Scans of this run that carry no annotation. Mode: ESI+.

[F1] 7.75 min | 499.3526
102.131:67 107.967:55 112.116:66 145.966:55 158.964:41 159.006:41 161.053:57 171.107:66 179.177:51 181.865:68 184.889:45 213.097:50 226.950:39 232.880:50 261.144:67 293.197:46 303.202:47 310.215:47 331.228:41 347.251:37 355.207:64 369.201:100 391.217:42 418.759:38 441.230:45 441.259:49 460.334:42 461.325:38 483.302:39 484.379:36 495.268:78 496.833:54 497.277:61 497.319:68 497.365:45

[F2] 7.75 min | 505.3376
107.961:31 110.108:32 119.085:26 135.116:30 149.135:29 165.184:24 183.088:28 184.897:36 202.128:33 214.106:29 215.030:29 221.147:29 223.120:34 234.140:31 248.776:24 249.879:28 259.048:39 276.881:33 279.082:36 340.155:27 347.225:25 351.253:30 354.292:25 389.739:29 392.202:27 393.207:37 394.235:24 396.019:36 400.213:31 449.323:28 452.302:28 465.284:34 471.469:35 498.511:24 503.434:31 505.341:100

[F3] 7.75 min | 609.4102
94.078:12 109.099:14 123.082:14 133.083:13 147.060:13 148.058:14 169.797:14 175.959:13 184.889:12 188.102:12 222.116:17 223.185:12 228.900:15 233.133:21 242.959:12 243.956:16 244.158:13 259.830:15 264.099:12 268.008:16 294.230:14 348.212:13 350.805:13 367.034:12 402.278:13 442.724:16 470.774:14 472.191:12 505.335:15 538.302:13 588.398:13 589.296:13 606.676:23 607.377:14 607.430:21 609.411:100

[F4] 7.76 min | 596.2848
116.018:5 138.001:6 139.113:6 155.105:6 187.068:5 190.127:6 213.128:7 228.148:6 234.060:5 235.023:6 235.057:5 235.103:5 244.892:6 248.076:6 263.045:5 281.052:5 312.316:5 313.325:5 320.232:5 332.196:5 349.182:6 353.745:5 367.201:7 385.139:5 431.062:5 479.306:5 481.282:9 497.290:9 499.294:7 508.192:5 509.276:6 558.821:6 564.325:5 593.378:6 594.278:5 596.288:100

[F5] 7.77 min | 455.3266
44.927:71 105.073:81 107.084:74 132.075:74 142.068:100 152.032:60 160.004:52 179.105:81 179.918:69 189.099:55 190.020:47 197.108:83 212.069:78 215.161:66 216.091:52 218.921:67 224.937:53 225.065:47 245.082:47 268.780:71 291.937:79 313.198:50 336.161:67 344.020:83 344.803:71 380.237:69 385.186:55 386.155:47 400.017:47 408.300:53 410.466:53 412.303:69 413.260:81 415.279:57 435.321:62 452.425:55

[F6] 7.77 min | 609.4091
132.077:11 145.010:12 147.122:16 150.080:10 165.048:11 170.940:11 187.951:10 188.946:14 200.155:12 234.182:14 239.087:10 242.950:18 242.996:12 248.136:9 268.822:11 299.077:11 357.148:9 369.204:10 428.829:9 441.227:10 491.302:10 524.869:11 553.929:13 561.190:11 563.687:11 565.314:11 566.171:10 567.412:14 567.445:11 569.253:10 584.353:11 606.393:9 607.405:11 607.441:10 607.894:12 609.412:100

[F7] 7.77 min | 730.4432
105.061:22 152.108:20 158.961:20 186.231:23 199.081:22 216.104:20 217.084:19 237.133:20 255.154:22 260.154:20 282.153:26 306.167:25 307.177:19 318.155:20 347.157:32 357.205:23 373.202:21 374.225:22 448.188:23 487.287:23 498.289:58 500.304:31 558.302:20 560.324:36 611.389:32 613.411:20 618.302:23 671.459:23 685.431:48 686.432:77 687.434:43 727.481:25 727.992:36 728.505:21 728.518:35 730.448:100

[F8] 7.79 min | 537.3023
119.084:6 121.960:5 129.983:6 134.956:6 137.136:6 142.158:7 173.059:6 181.121:8 188.066:8 190.865:7 201.865:9 240.949:6 250.124:7 252.171:5 257.123:8 266.140:6 271.797:5 278.801:6 307.803:7 316.195:5 319.107:8 322.766:7 329.094:12 336.807:6 361.797:5 365.228:7 381.802:6 391.271:7 394.257:6 416.967:5 426.820:9 433.967:5 496.290:6 531.345:6 535.345:6 537.307:100

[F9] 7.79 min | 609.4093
63.900:21 117.092:26 161.129:19 223.129:18 226.956:18 235.148:22 239.099:20 242.956:22 253.012:17 268.845:18 272.187:19 282.275:21 283.255:19 284.936:21 286.126:17 332.827:18 334.190:20 344.969:19 347.157:18 354.988:17 371.749:19 379.216:24 382.199:22 382.292:18 390.862:24 469.271:19 503.428:17 511.246:18 527.708:20 553.314:20 567.319:19 584.896:19 592.585:23 606.413:22 607.400:32 609.411:100

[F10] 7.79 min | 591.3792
174.030:13 180.148:17 184.880:12 221.120:15 242.115:13 252.878:23 265.131:13 278.166:18 283.034:12 291.032:13 291.746:18 293.060:13 310.313:12 312.324:12 330.080:20 341.061:12 403.196:14 417.280:17 429.278:13 446.491:14 478.271:12 479.261:35 480.270:15 481.233:17 494.337:23 517.304:18 524.353:14 546.337:17 548.223:13 552.334:19 572.367:14 574.464:16 588.508:14 589.063:18 589.422:13 591.382:100

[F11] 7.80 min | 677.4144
117.092:49 118.094:74 164.905:51 172.813:52 177.107:57 184.883:55 216.931:69 219.103:55 273.190:50 279.082:95 281.085:50 292.219:52 321.241:49 351.730:65 383.156:65 393.145:95 393.195:56 417.286:74 430.273:54 447.324:62 453.233:51 495.237:100 495.270:99 505.246:62 505.279:85 515.689:61 551.332:81 564.282:54 611.419:51 617.407:85 633.421:56 643.111:64 646.006:56 674.104:57 675.452:89 675.554:80

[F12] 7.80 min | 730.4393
101.062:26 169.077:27 188.025:26 195.811:28 211.134:23 226.093:28 238.911:24 279.150:23 288.123:25 288.168:32 288.208:24 303.118:26 326.182:25 346.161:58 383.195:25 392.954:23 411.208:26 443.263:24 448.192:53 498.286:31 499.288:24 583.876:28 607.391:24 610.398:41 620.365:24 670.416:36 671.405:35 671.445:30 672.424:26 685.438:38 686.436:89 726.475:23 727.487:27 727.995:27 728.496:49 730.449:100

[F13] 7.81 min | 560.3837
55.052:10 57.053:11 65.079:10 107.088:19 139.071:11 150.072:10 151.074:51 170.090:10 177.017:10 177.091:11 178.936:9 179.071:96 181.081:10 181.122:18 182.127:10 197.081:100 207.141:9 215.098:10 236.127:11 239.092:18 276.120:11 279.090:18 302.785:10 324.344:9 336.140:15 387.759:11 388.236:15 391.206:23 446.250:20 448.260:27 451.230:29 500.358:11 503.333:39 557.494:9 558.370:49 560.388:81

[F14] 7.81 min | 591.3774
109.097:10 119.086:11 213.105:9 221.117:9 236.000:11 252.876:12 263.972:10 291.226:10 297.173:10 303.145:18 310.179:10 334.837:10 339.244:10 382.973:9 396.224:12 401.291:9 409.329:13 413.297:10 434.266:11 447.273:9 448.284:13 460.341:10 461.231:9 479.262:23 480.251:17 509.277:11 514.324:9 545.377:9 548.847:10 551.111:15 571.386:13 588.410:23 589.428:15 589.487:11 589.802:9 591.381:100

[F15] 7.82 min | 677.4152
101.058:53 145.077:47 163.039:53 184.888:58 187.068:54 188.115:48 189.099:55 226.977:48 236.102:59 279.085:90 279.143:61 280.102:57 292.168:47 316.705:48 332.137:55 333.058:50 337.139:55 353.164:65 372.855:58 383.142:50 439.199:63 446.192:52 493.987:62 495.265:57 505.271:88 506.282:62 507.684:52 520.582:68 524.850:50 551.333:71 565.971:61 566.293:52 609.398:60 617.396:100 618.386:93 675.460:85

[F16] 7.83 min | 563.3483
63.005:16 69.909:16 91.054:16 105.067:39 133.064:63 134.065:24 135.078:28 143.013:18 149.108:16 151.074:76 161.054:17 179.069:77 180.081:16 181.123:25 197.081:53 211.985:20 215.091:33 219.065:15 222.946:20 236.123:24 239.090:23 242.952:16 336.147:25 391.210:45 392.207:16 392.240:22 448.270:24 449.264:22 451.215:18 452.239:20 503.332:33 504.333:16 505.353:20 534.446:16 560.386:100 561.389:42

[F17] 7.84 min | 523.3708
109.102:11 123.120:15 134.116:12 147.172:12 148.965:11 169.110:12 169.149:12 184.888:22 190.896:12 199.114:16 228.099:10 228.235:11 234.858:11 244.166:12 271.241:15 281.048:15 281.980:10 309.100:11 338.006:12 342.721:10 343.218:14 358.149:12 404.239:11 466.132:12 479.292:10 481.279:57 481.290:33 482.278:11 484.303:13 492.338:13 503.463:10 507.298:13 520.282:13 521.289:13 521.302:11 523.376:100

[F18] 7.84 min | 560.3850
92.975:13 121.027:13 122.909:13 133.065:24 133.106:16 151.130:13 162.123:13 177.796:13 179.069:43 181.122:24 203.025:12 221.875:14 230.104:13 235.107:13 239.086:21 240.103:13 287.191:13 334.133:26 336.142:23 337.128:14 390.201:14 390.350:15 395.160:13 438.244:13 446.253:49 447.252:28 448.266:46 449.264:37 500.374:13 503.329:25 516.670:14 554.396:15 557.412:18 557.470:17 558.374:100 560.387:67

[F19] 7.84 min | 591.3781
140.070:7 185.885:6 239.172:7 240.131:6 253.873:7 279.156:6 317.204:8 317.683:6 335.216:8 363.407:6 367.142:9 371.093:6 398.219:6 408.906:6 413.961:7 443.422:7 451.197:7 475.243:7 479.174:6 479.259:23 480.262:25 487.286:6 502.396:6 517.294:6 519.333:7 523.371:10 547.412:6 551.335:7 553.323:7 577.382:6 588.397:6 588.569:7 589.359:7 589.397:7 589.429:21 591.382:100

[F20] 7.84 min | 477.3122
69.066:12 76.059:15 105.064:11 145.862:14 153.015:13 153.054:60 154.055:12 155.062:11 169.955:10 171.067:13 199.060:10 201.020:10 207.030:12 214.994:12 242.849:13 253.067:21 254.061:12 281.042:13 290.025:13 291.110:11 305.173:12 309.713:10 318.166:10 319.338:10 329.808:11 349.873:13 365.190:94 366.201:31 367.096:10 380.900:11 403.271:10 432.124:10 475.048:12 475.209:12 475.331:17 477.316:100

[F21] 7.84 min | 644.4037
151.113:21 162.907:18 165.084:19 175.034:19 190.160:18 201.120:24 205.075:23 222.955:18 223.096:30 234.151:28 240.959:20 250.143:19 251.154:21 253.142:22 260.135:23 262.149:19 265.828:18 280.149:28 281.145:29 305.169:26 390.059:21 472.241:26 472.265:26 475.282:25 477.250:28 477.321:34 478.312:39 585.403:26 586.406:49 589.373:20 605.366:25 613.414:22 641.390:21 641.491:21 642.421:100 644.405:72

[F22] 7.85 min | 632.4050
91.060:56 109.059:43 123.948:46 157.097:44 174.085:51 184.888:44 204.998:46 205.112:46 222.121:60 222.154:52 226.964:52 237.145:55 248.128:98 263.128:57 265.251:60 267.134:44 284.137:52 288.103:47 291.124:45 293.166:100 319.192:71 332.812:40 380.216:41 403.915:51 483.220:45 505.291:43 516.326:48 521.288:44 523.346:40 545.395:49 571.272:45 580.255:43 583.342:41 607.341:43 630.858:52 632.404:51

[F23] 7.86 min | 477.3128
54.014:4 99.051:4 106.997:4 125.059:11 133.092:4 135.118:4 141.051:4 153.054:100 154.016:5 154.059:14 155.056:4 171.061:7 174.090:4 203.068:5 220.145:4 231.215:4 234.889:4 251.052:4 253.071:24 256.134:4 259.064:4 283.188:4 292.166:4 305.171:6 306.174:4 307.114:4 331.753:4 365.191:61 366.196:12 387.236:4 405.232:4 417.303:6 418.305:9 455.783:4 475.325:21 477.318:90

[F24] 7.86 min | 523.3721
94.068:17 138.005:15 173.128:17 184.891:19 185.007:11 187.144:13 225.139:16 235.240:12 249.901:14 252.883:12 255.059:13 257.119:13 260.202:12 282.168:14 296.189:19 306.997:16 319.203:13 329.234:11 345.346:14 355.180:14 369.206:18 389.176:12 408.243:15 415.210:13 429.233:12 438.207:14 440.263:13 481.282:29 481.334:14 482.292:15 503.517:13 517.766:14 520.337:20 520.827:18 521.339:14 523.377:100

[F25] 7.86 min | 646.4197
150.127:15 152.109:12 161.130:10 168.937:13 188.142:16 189.125:11 191.168:14 207.140:10 216.098:14 216.138:17 223.096:46 224.095:10 234.147:25 244.132:15 260.132:9 262.144:38 278.138:14 280.154:27 284.143:10 302.132:10 360.139:11 362.155:12 396.275:13 413.260:11 414.261:23 417.228:10 474.281:30 526.380:15 528.395:13 532.269:9 534.303:15 586.411:50 587.400:37 590.394:18 644.414:37 646.427:100

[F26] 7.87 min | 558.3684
89.982:18 109.066:19 119.084:16 145.104:17 146.931:16 178.131:17 179.073:16 184.034:16 190.125:50 208.134:27 218.118:28 236.120:21 252.128:23 254.111:19 254.136:54 261.185:16 274.101:17 276.118:20 303.156:22 306.177:24 334.123:25 335.129:26 377.234:17 386.228:25 388.245:70 389.270:18 446.250:90 447.258:26 448.268:48 449.258:19 486.575:17 500.365:63 501.378:25 503.323:21 506.577:19 558.374:100

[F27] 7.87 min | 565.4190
97.031:15 107.087:18 133.062:17 135.044:26 135.081:20 141.007:16 149.130:17 151.083:16 161.052:15 173.133:15 176.160:16 179.066:23 181.089:15 197.081:100 198.073:25 199.033:17 206.086:15 219.053:15 240.961:21 242.961:16 244.951:17 279.085:20 280.999:16 311.214:16 369.203:25 386.655:19 391.209:25 392.209:18 401.674:18 451.142:18 503.322:18 503.359:19 505.329:16 562.390:24 563.365:81 565.421:88

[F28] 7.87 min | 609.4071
117.917:5 139.089:4 141.089:4 208.128:4 211.113:4 234.154:11 236.129:4 240.965:6 242.965:6 270.217:4 278.140:5 285.134:6 297.176:5 324.198:4 327.129:6 329.243:6 334.812:5 369.208:5 370.212:5 375.096:4 408.026:4 442.191:5 448.942:5 477.317:4 515.115:4 534.166:4 536.210:6 553.511:5 565.448:6 581.378:4 606.885:6 606.920:5 607.438:5 607.834:5 607.873:5 609.414:100

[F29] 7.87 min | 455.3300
97.025:23 125.056:26 127.077:24 132.890:19 136.043:20 138.157:18 151.127:25 152.815:18 153.056:100 154.058:19 154.078:25 169.087:13 179.137:20 195.068:17 200.104:19 202.082:18 213.079:15 223.125:18 231.100:19 249.143:15 252.023:20 269.171:14 293.165:15 301.142:34 305.162:12 357.159:15 357.208:18 370.350:18 413.245:19 453.267:20 453.326:14

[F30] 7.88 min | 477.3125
54.942:9 97.067:6 107.049:23 108.064:10 125.059:39 126.064:13 136.043:7 153.055:100 154.057:16 155.057:7 171.063:16 173.131:6 190.120:6 225.048:8 235.045:6 253.072:10 262.942:6 262.984:7 281.056:7 289.040:7 304.180:6 305.173:15 306.173:6 315.916:6 347.169:7 365.191:29 366.206:12 367.211:7 386.093:7 417.299:15 418.300:15 429.238:6 444.325:6 446.690:8 475.328:12 477.319:58

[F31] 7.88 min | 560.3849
107.051:15 121.067:17 135.078:21 135.114:15 147.117:15 151.078:17 161.063:16 162.130:29 163.112:38 179.070:30 181.119:14 190.124:53 197.082:93 206.115:14 216.100:15 234.111:19 234.131:18 236.127:64 252.126:17 254.140:42 276.120:21 279.081:14 280.146:19 303.156:15 305.169:47 334.128:18 388.245:87 389.251:30 446.247:22 448.266:49 449.263:25 498.356:24 500.370:100 501.371:44 502.378:19 558.371:43

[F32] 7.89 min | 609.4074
56.921:40 61.076:48 109.101:50 127.068:52 139.071:44 152.138:50 179.119:46 202.038:54 205.119:51 240.959:48 242.954:48 254.189:51 325.274:52 329.242:46 357.755:36 434.279:35 441.232:100 442.227:39 484.024:49 497.938:37 499.245:45 523.380:46 534.738:41 538.948:35 548.332:41 549.241:51 550.823:50 557.636:35 565.326:36 588.967:35 604.751:41 606.088:43 606.416:61 606.519:36 607.068:36 607.387:41

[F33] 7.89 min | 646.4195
115.085:13 188.152:16 189.126:15 216.137:31 223.096:17 234.146:30 235.133:20 240.954:23 241.116:14 243.968:19 245.140:19 262.147:56 280.155:25 281.162:15 284.151:15 298.167:17 302.135:19 362.160:20 365.122:16 396.268:13 414.263:41 474.284:41 475.283:16 526.381:16 527.393:16 534.292:16 568.416:15 584.396:15 586.405:47 587.409:27 589.371:16 590.408:13 605.369:27 607.361:13 644.408:32 646.427:100

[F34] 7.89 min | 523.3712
107.963:16 118.025:13 122.097:13 123.073:19 133.065:17 136.120:16 153.018:13 154.024:17 175.056:16 186.117:15 189.069:19 194.147:24 233.102:17 246.905:17 255.116:15 257.794:13 277.288:17 280.919:16 283.062:13 294.999:17 302.173:16 315.991:15 319.969:14 346.213:14 349.003:14 349.163:13 353.820:15 371.209:20 377.239:13 394.235:12 476.343:13 481.283:53 482.291:20 482.334:21 483.275:24 523.374:100

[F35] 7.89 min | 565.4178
97.973:9 105.071:8 108.100:9 121.071:9 133.067:8 135.081:46 138.059:7 151.078:13 161.061:11 169.090:15 179.070:11 181.047:8 181.074:8 189.990:8 197.044:12 197.082:100 198.081:13 214.077:9 242.215:8 245.784:8 254.141:7 260.158:8 268.960:8 278.144:8 353.962:7 369.206:9 415.507:8 452.235:11 502.375:9 503.333:13 523.380:7 545.813:8 562.403:8 563.370:60 563.810:7 565.423:87

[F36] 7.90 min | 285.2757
123.115:38 143.075:41 146.091:54 155.855:41 167.033:34 182.098:49 183.092:34 184.111:38 185.117:81 186.128:37 190.072:16 191.083:45 195.110:23 196.112:55 197.120:43 198.111:100 198.128:37 199.134:53 205.162:36 208.091:35 210.089:48 210.123:41 210.883:30 212.139:46 212.211:15 223.197:26 233.905:41 240.147:40 253.130:34 270.991:37 283.219:29

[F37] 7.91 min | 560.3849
107.051:11 162.126:11 163.111:34 164.113:11 179.075:14 180.138:10 190.121:23 191.130:8 197.079:19 206.115:8 208.134:15 209.136:12 218.115:15 234.114:12 236.127:55 237.134:14 254.135:25 255.137:13 274.126:8 276.118:8 303.161:14 305.172:47 336.146:11 386.230:11 388.245:63 389.257:15 446.255:12 448.273:50 449.276:19 498.361:9 500.371:47 501.371:18 503.351:10 557.463:8 558.373:9 560.390:100

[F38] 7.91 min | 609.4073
123.097:5 128.132:5 132.080:6 134.084:7 148.128:6 152.066:6 153.052:5 157.085:5 158.102:6 193.128:8 227.208:5 236.016:7 242.960:9 255.129:8 260.129:5 268.004:5 294.220:7 313.974:7 316.185:7 329.228:6 409.137:5 441.222:12 477.313:10 490.315:6 493.339:6 497.290:6 504.091:6 521.288:6 524.382:5 547.340:7 569.458:6 571.036:6 577.710:5 584.316:7 607.397:8 609.416:100

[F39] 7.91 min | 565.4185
111.090:14 121.070:20 133.099:15 145.101:15 151.074:19 159.114:15 175.907:14 177.050:14 179.069:27 180.068:16 185.892:15 197.082:29 239.100:15 239.133:14 240.085:18 257.097:14 278.111:14 279.082:17 320.814:14 336.783:15 341.923:16 355.436:14 390.258:22 391.209:34 417.298:14 453.234:27 487.323:14 503.336:23 505.335:19 535.604:17 549.349:14 562.337:16 562.391:25 562.880:29 563.376:76 565.425:100

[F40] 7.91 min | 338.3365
73.890:25 95.084:33 107.090:27 109.045:47 109.105:62 114.093:35 115.965:29 115.982:26 124.117:38 129.993:25 131.986:44 136.964:36 139.139:35 141.130:29 153.992:30 158.999:32 162.930:33 167.008:39 170.153:35 184.108:26 185.122:27 188.138:28 194.091:33 210.169:30 212.127:36 215.998:32 221.218:27 223.129:32 226.133:37 238.217:25 238.890:39 244.180:34 256.266:100 257.270:31 329.091:33 336.228:29

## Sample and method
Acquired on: maXis
Run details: dose: 10 µM; extract: methanol; run type: standard
Dataset: NIH Pharmacologically Active Library
MassIVE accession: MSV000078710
